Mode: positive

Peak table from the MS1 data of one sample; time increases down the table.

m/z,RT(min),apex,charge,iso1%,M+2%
548.528,16.90,2.2e1,-,-,-
331.205,16.90,1.7e1,-,-,-
217.107,16.90,1.5e1,-,-,-
551.553,16.90,1.4e1,-,-,-
619.431,16.90,1.0e1,-,-,-
743.661,16.90,5.1e0,-,-,-
622.632,16.90,3.8e1,-,-,-
182.193,16.90,3.4e1,-,-,-
630.598,16.90,2.3e1,-,-,-
605.588,16.90,2.3e1,-,-,-
582.607,16.91,3.0e1,-,-,-
610.627,16.91,2.9e1,-,-,-
634.635,16.91,2.8e1,-,-,-
563.542,16.91,2.6e1,-,-,-
635.638,16.91,2.1e1,-,-,-
149.026,16.91,2.0e1,-,-,-
654.599,16.91,1.6e1,-,-,-
584.607,16.91,1.6e1,-,-,-
129.988,16.91,1.6e1,-,-,-
601.523,16.91,1.3e1,-,-,-
522.506,16.92,2.4e1,-,-,-
593.583,16.92,2.3e1,-,-,-
624.633,16.92,2.3e1,-,-,-
643.599,16.92,2.2e1,-,-,-
547.496,16.92,1.8e1,-,-,-
493.463,16.92,1.1e1,-,-,-
744.703,16.92,1.0e1,-,-,-
594.484,16.92,8.3e0,-,-,-
576.556,16.93,2.7e1,-,-,-
690.681,16.93,2.4e1,-,-,-
103.964,16.93,2.0e1,-,-,-
669.609,16.93,1.8e1,-,-,-
559.496,16.93,1.5e1,-,-,-
642.582,16.94,1.8e1,-,-,-
532.491,16.94,1.4e1,-,-,-
534.507,16.95,1.8e1,-,-,-
591.580,16.95,1.7e1,-,-,-
712.671,16.95,1.3e1,-,-,-
730.736,16.95,9.1e0,-,-,-
105.959,16.95,8.9e0,-,-,-
158.968,16.95,7.1e0,-,-,-
620.617,16.95,3.7e1,-,-,-
568.579,16.95,3.0e1,-,-,-
498.494,16.95,1.5e1,-,-,-
517.433,16.95,1.0e1,-,-,-
618.611,16.96,3.2e1,-,-,-
592.598,16.97,3.2e1,-,-,-
217.113,16.97,2.1e1,-,-,-
629.565,16.97,1.9e1,-,-,-
392.312,16.98,2.3e1,-,-,-
415.299,16.98,8.1e0,-,-,-
226.188,16.99,3.4e1,-,-,-
193.160,16.99,3.2e1,-,-,-
341.354,16.99,2.6e1,-,-,-
512.530,16.99,1.6e1,-,-,-
494.470,16.99,1.4e1,-,-,-
171.154,16.99,1.0e1,-,-,-
146.986,17.00,3.3e1,-,-,-
374.318,17.00,1.9e1,-,-,-
175.150,17.00,1.8e1,-,-,-
313.330,17.00,1.7e1,-,-,-
267.186,17.01,1.6e1,-,-,-
673.644,17.01,1.2e1,-,-,-
927.254,17.01,8.1e0,-,-,-
590.563,17.01,3.4e1,-,-,-
681.697,17.01,1.2e1,-,-,-
508.482,17.02,2.4e1,-,-,-
112.090,17.02,1.0e1,-,-,-
674.660,17.03,3.1e1,-,-,-
536.525,17.03,3.1e1,-,-,-
698.667,17.03,2.0e1,-,-,-
685.647,17.03,1.3e1,-,-,-
617.584,17.04,3.3e1,-,-,-
158.965,17.04,1.5e1,-,-,-
562.543,17.05,3.4e1,-,-,-
616.581,17.05,2.5e1,-,-,-
672.647,17.05,2.4e1,-,-,-
553.566,17.05,2.3e1,-,-,-
112.022,17.05,1.2e1,-,-,-
632.608,17.06,3.5e1,-,-,-
482.454,17.06,1.9e1,-,-,-
653.683,17.06,1.6e1,-,-,-
747.767,17.06,9.1e0,-,-,-
563.534,17.06,2.7e1,-,-,-
547.510,17.06,2.0e1,-,-,-
265.969,17.06,1.6e1,-,-,-
583.610,17.06,1.6e1,-,-,-
637.647,17.07,2.4e1,-,-,-
670.628,17.07,2.3e1,-,-,-
669.598,17.07,1.4e1,-,-,-
496.492,17.07,1.3e1,-,-,-
149.033,17.07,1.1e1,-,-,-
642.590,17.08,2.7e1,-,-,-
700.664,17.08,2.5e1,-,-,-
111.022,17.08,2.3e1,-,-,-
556.564,17.08,2.0e1,-,-,-
667.600,17.08,1.7e1,-,-,-
595.603,17.09,3.0e1,-,-,-
567.577,17.09,2.9e1,-,-,-
695.502,17.10,3.4e1,-,-,-
391.295,17.10,3.3e1,1,33,-
581.587,17.10,3.0e1,-,-,-
549.517,17.10,2.3e1,-,-,-
657.595,17.10,2.1e1,-,-,-
658.541,17.10,1.0e1,-,-,-
528.457,17.10,6.2e0,-,-,-
593.586,17.11,3.3e1,-,-,-
544.478,17.11,1.4e1,-,-,-
532.383,17.11,9.0e0,-,-,-
631.597,17.12,3.0e1,-,-,-
695.687,17.12,2.0e1,-,-,-
681.488,17.12,1.3e1,-,-,-
714.679,17.12,2.8e1,-,-,-
569.574,17.12,2.6e1,-,-,-
419.318,17.12,2.4e1,-,-,-
582.601,17.13,3.9e1,-,-,-
636.638,17.13,3.6e1,-,-,-
538.533,17.13,3.2e1,-,-,-
678.687,17.13,2.8e1,-,-,-
668.615,17.13,2.2e1,-,-,-
665.689,17.13,1.2e1,-,-,-
644.602,17.14,3.9e1,-,-,-
591.562,17.14,3.4e1,-,-,-
645.619,17.14,3.3e1,-,-,-
604.578,17.15,3.9e1,-,-,-
602.576,17.15,3.2e1,-,-,-
443.345,17.15,3.0e1,-,-,-
601.535,17.15,2.8e1,-,-,-
539.534,17.15,2.7e1,-,-,-
508.490,17.15,2.4e1,-,-,-
685.202,17.15,2.2e1,-,-,-
699.236,17.15,1.9e1,-,-,-
662.662,17.16,3.7e1,-,-,-
576.563,17.16,3.5e1,-,-,-
441.305,17.16,3.4e1,-,-,-
554.571,17.16,3.3e1,-,-,-
105.961,17.16,1.6e1,-,-,-
617.582,17.17,3.4e1,-,-,-
674.662,17.17,2.8e1,-,-,-
599.550,17.17,2.2e1,-,-,-
714.693,17.17,1.7e1,-,-,-
687.671,17.17,1.2e1,-,-,-
481.450,17.17,7.1e0,-,-,-
590.574,17.17,3.7e1,-,-,-
226.957,17.17,2.9e1,-,-,-
575.534,17.17,2.5e1,-,-,-
129.991,17.17,2.2e1,-,-,-
547.496,17.17,2.0e1,-,-,-
340.348,17.17,1.2e1,-,-,-
540.554,17.18,3.5e1,-,-,-
550.542,17.18,3.4e1,1,56,-
601.547,17.18,3.2e1,-,-,-
546.495,17.18,2.6e1,-,-,-
217.112,17.18,2.6e1,-,-,-
600.542,17.18,2.2e1,-,-,-
512.525,17.18,2.0e1,-,-,-
556.591,17.18,2.0e1,-,-,-
780.709,17.18,1.1e1,-,-,-
315.193,17.18,1.1e1,-,-,-
534.509,17.19,3.1e1,-,-,-
535.512,17.19,2.3e1,-,-,-
511.509,17.19,1.7e1,-,-,-
506.460,17.19,1.5e1,-,-,-
147.940,17.19,1.3e1,-,-,-
588.552,17.20,3.3e1,-,-,-
660.642,17.20,3.1e1,-,-,-
441.310,17.20,3.0e1,-,-,-
652.688,17.20,2.9e1,-,-,-
706.648,17.20,2.0e1,-,-,-
776.761,17.20,1.2e1,-,-,-
537.528,17.21,2.3e1,-,-,-
539.549,17.21,2.2e1,-,-,-
514.541,17.21,1.3e1,-,-,-
644.613,17.22,3.7e1,-,-,-
355.284,17.22,2.9e1,-,-,-
551.539,17.22,2.7e1,-,-,-
524.517,17.22,2.6e1,-,-,-
730.712,17.22,1.9e1,-,-,-
595.595,17.23,3.7e1,-,-,-
642.611,17.23,2.3e1,-,-,-
530.457,17.23,1.1e1,-,-,-
649.648,17.23,3.3e1,-,-,-
603.563,17.23,3.0e1,-,-,-
359.242,17.23,1.2e1,-,-,-
470.493,17.23,6.1e0,-,-,-
609.616,17.24,3.6e1,-,-,-
679.659,17.24,2.9e1,-,-,-
526.542,17.24,2.7e1,-,-,-
628.593,17.24,2.1e1,-,-,-
102.092,17.24,1.7e1,-,-,-
497.475,17.24,1.2e1,-,-,-
493.460,17.24,7.3e0,-,-,-
652.659,17.25,4.0e1,1,51,-
533.489,17.25,2.0e1,-,-,-
726.675,17.25,1.7e1,-,-,-
724.682,17.25,1.5e1,-,-,-
378.349,17.25,1.2e1,-,-,-
331.207,17.25,1.0e1,-,-,-
501.409,17.25,9.1e0,-,-,-
377.335,17.25,9.1e0,-,-,-
536.522,17.26,3.2e1,-,-,-
575.414,17.26,1.8e1,-,-,-
528.548,17.26,1.7e1,-,-,-
124.091,17.26,1.5e1,-,-,-
111.021,17.26,1.4e1,-,-,-
492.450,17.26,1.2e1,-,-,-
927.246,17.26,1.1e1,-,-,-
609.605,17.27,3.9e1,-,-,-
638.656,17.27,3.7e1,-,-,-
265.973,17.27,3.1e1,-,-,-
587.533,17.27,2.7e1,-,-,-
129.994,17.27,2.2e1,-,-,-
545.485,17.27,1.6e1,-,-,-
149.936,17.27,1.4e1,-,-,-
147.935,17.27,1.2e1,-,-,-
692.714,17.28,3.1e1,-,-,-
531.396,17.28,3.0e1,-,-,-
611.634,17.28,2.5e1,-,-,-
441.302,17.28,2.1e1,-,-,-
391.294,17.28,1.5e1,-,-,-
619.602,17.28,3.7e1,-,-,-
674.652,17.28,3.3e1,-,-,-
688.683,17.28,3.3e1,-,-,-
660.652,17.28,3.0e1,-,-,-
588.564,17.28,2.5e1,-,-,-
719.665,17.28,2.1e1,-,-,-
487.373,17.29,4.0e1,-,-,-
613.548,17.29,1.9e1,-,-,-
591.572,17.30,3.7e1,-,-,-
635.633,17.30,3.2e1,-,-,-
602.560,17.30,2.9e1,-,-,-
555.564,17.30,2.1e1,-,-,-
621.605,17.31,3.5e1,-,-,-
553.565,17.31,2.8e1,-,-,-
657.622,17.31,1.9e1,-,-,-
751.541,17.31,1.4e1,-,-,-
112.089,17.31,1.2e1,-,-,-
481.453,17.31,1.2e1,-,-,-
111.019,17.31,1.0e1,-,-,-
644.600,17.32,3.7e1,-,-,-
413.282,17.32,3.2e1,-,-,-
182.194,17.33,4.0e1,-,-,-
596.621,17.33,3.6e1,-,-,-
601.544,17.33,2.2e1,-,-,-
554.568,17.34,3.7e1,-,-,-
494.477,17.34,2.1e1,-,-,-
105.959,17.34,1.1e1,-,-,-
703.720,17.34,1.1e1,-,-,-
623.642,17.34,3.5e1,-,-,-
603.559,17.34,2.9e1,-,-,-
265.970,17.34,2.5e1,-,-,-
677.691,17.34,1.9e1,-,-,-
649.644,17.35,3.6e1,-,-,-
487.366,17.35,3.0e1,-,-,-
628.586,17.35,2.8e1,-,-,-
560.511,17.35,2.1e1,-,-,-
102.095,17.35,1.5e1,-,-,-
513.527,17.35,9.1e0,-,-,-
619.597,17.36,3.3e1,-,-,-
657.606,17.36,2.5e1,-,-,-
507.468,17.36,1.9e1,-,-,-
660.637,17.37,3.9e1,-,-,-
551.529,17.37,2.9e1,-,-,-
422.388,17.37,9.1e0,-,-,-
638.642,17.38,3.3e1,-,-,-
548.523,17.38,3.0e1,-,-,-
157.087,17.38,1.0e1,-,-,-
588.552,17.39,3.5e1,-,-,-
563.541,17.39,2.9e1,-,-,-
661.654,17.39,2.9e1,-,-,-
696.656,17.39,2.7e1,-,-,-
663.685,17.39,2.6e1,-,-,-
215.128,17.39,2.4e1,-,-,-
570.482,17.39,2.4e1,-,-,-
124.087,17.39,9.9e0,-,-,-
702.668,17.39,3.2e1,-,-,-
571.500,17.39,2.5e1,-,-,-
619.463,17.39,2.1e1,-,-,-
671.636,17.39,1.9e1,-,-,-
692.696,17.40,3.6e1,-,-,-
562.541,17.40,3.4e1,-,-,-
647.640,17.40,2.3e1,-,-,-
520.500,17.40,2.2e1,-,-,-
666.713,17.40,2.0e1,-,-,-
112.087,17.40,1.3e1,-,-,-
491.446,17.40,1.2e1,-,-,-
494.467,17.40,1.1e1,-,-,-
629.591,17.41,2.9e1,-,-,-
621.619,17.43,3.6e1,-,-,-
746.749,17.43,1.8e1,-,-,-
406.333,17.43,1.4e1,-,-,-
424.392,17.43,6.1e0,-,-,-
553.551,17.44,2.8e1,-,-,-
443.348,17.44,2.5e1,-,-,-
498.500,17.44,1.9e1,-,-,-
506.472,17.44,1.5e1,-,-,-
584.493,17.44,1.2e1,-,-,-
509.473,17.45,1.6e1,-,-,-
567.446,17.45,7.1e0,-,-,-
631.599,17.46,3.8e1,-,-,-
562.530,17.46,3.3e1,-,-,-
587.525,17.46,2.8e1,-,-,-
625.646,17.46,2.5e1,-,-,-
760.763,17.46,1.9e1,-,-,-
581.589,17.47,3.2e1,-,-,-
413.283,17.47,2.2e1,-,-,-
525.512,17.47,1.7e1,-,-,-
359.244,17.47,1.1e1,-,-,-
751.557,17.47,1.1e1,-,-,-
538.539,17.48,3.7e1,-,-,-
697.647,17.48,1.8e1,-,-,-
406.355,17.48,1.6e1,-,-,-
576.540,17.49,3.9e1,-,-,-
617.560,17.49,3.4e1,-,-,-
685.652,17.49,1.7e1,-,-,-
752.719,17.49,1.2e1,-,-,-
589.558,17.50,3.2e1,-,-,-
686.651,17.50,3.0e1,-,-,-
659.638,17.50,2.7e1,-,-,-
695.678,17.50,2.5e1,-,-,-
645.615,17.50,2.1e1,-,-,-
182.194,17.50,3.7e1,-,-,-
678.694,17.50,3.0e1,-,-,-
645.600,17.50,2.6e1,-,-,-
569.591,17.50,2.2e1,-,-,-
103.962,17.50,2.1e1,-,-,-
525.521,17.50,1.5e1,-,-,-
112.093,17.50,1.4e1,-,-,-
565.558,17.51,2.9e1,-,-,-
533.492,17.51,2.6e1,-,-,-
522.517,17.51,2.3e1,-,-,-
531.395,17.51,1.6e1,-,-,-
421.339,17.51,7.1e0,-,-,-
217.114,17.52,2.1e1,-,-,-
549.513,17.52,2.1e1,-,-,-
487.373,17.52,1.4e1,-,-,-
541.569,17.52,1.2e1,-,-,-
727.720,17.52,7.1e0,-,-,-
638.652,17.53,4.0e1,-,-,-
591.577,17.53,3.6e1,-,-,-
602.574,17.53,3.0e1,-,-,-
468.449,17.53,1.1e1,-,-,-
737.754,17.53,7.1e0,-,-,-
633.601,17.54,3.2e1,-,-,-
534.501,17.54,2.9e1,-,-,-
146.984,17.54,2.9e1,-,-,-
147.941,17.54,1.4e1,-,-,-
301.162,17.54,1.0e1,-,-,-
607.590,17.55,3.7e1,-,-,-
593.583,17.55,2.9e1,-,-,-
574.539,17.55,2.9e1,-,-,-
663.659,17.55,2.7e1,-,-,-
603.561,17.55,3.3e1,-,-,-
565.539,17.55,2.9e1,-,-,-
509.494,17.55,1.7e1,-,-,-
498.512,17.55,1.7e1,-,-,-
480.443,17.55,1.1e1,-,-,-
526.544,17.56,2.9e1,-,-,-
657.594,17.56,2.5e1,-,-,-
547.518,17.56,1.7e1,-,-,-
500.521,17.56,1.0e1,-,-,-
601.534,17.57,3.1e1,-,-,-
546.521,17.57,2.0e1,-,-,-
229.143,17.57,1.5e1,-,-,-
495.458,17.57,9.7e0,-,-,-
555.440,17.57,7.1e0,-,-,-
590.576,17.58,3.6e1,-,-,-
128.147,17.58,2.7e1,-,-,-
629.588,17.58,2.4e1,-,-,-
615.563,17.59,2.9e1,-,-,-
587.526,17.60,2.9e1,-,-,-
659.629,17.60,2.4e1,-,-,-
763.784,17.60,1.2e1,-,-,-
837.724,17.60,1.1e1,-,-,-
580.598,17.61,3.7e1,-,-,-
129.989,17.61,3.0e1,-,-,-
613.554,17.61,2.1e1,-,-,-
147.992,17.61,1.9e1,-,-,-
443.340,17.61,1.7e1,-,-,-
399.317,17.61,1.2e1,-,-,-
197.978,17.61,1.1e1,-,-,-
129.992,17.61,3.4e1,-,-,-
684.648,17.61,2.2e1,-,-,-
751.547,17.61,1.4e1,-,-,-
909.786,17.61,1.2e1,-,-,-
734.788,17.62,3.4e1,-,-,-
577.547,17.62,3.3e1,-,-,-
581.592,17.62,3.2e1,-,-,-
530.846,17.62,2.8e1,-,-,-
561.523,17.62,2.0e1,-,-,-
182.198,17.62,1.4e1,-,-,-
674.660,17.63,3.8e1,-,-,-
716.686,17.63,3.2e1,-,-,-
520.487,17.63,2.1e1,-,-,-
572.524,17.63,1.7e1,-,-,-
304.984,17.63,1.5e1,-,-,-
630.594,17.64,4.0e1,-,-,-
618.598,17.64,3.3e1,-,-,-
551.541,17.64,2.8e1,-,-,-
102.093,17.64,1.6e1,-,-,-
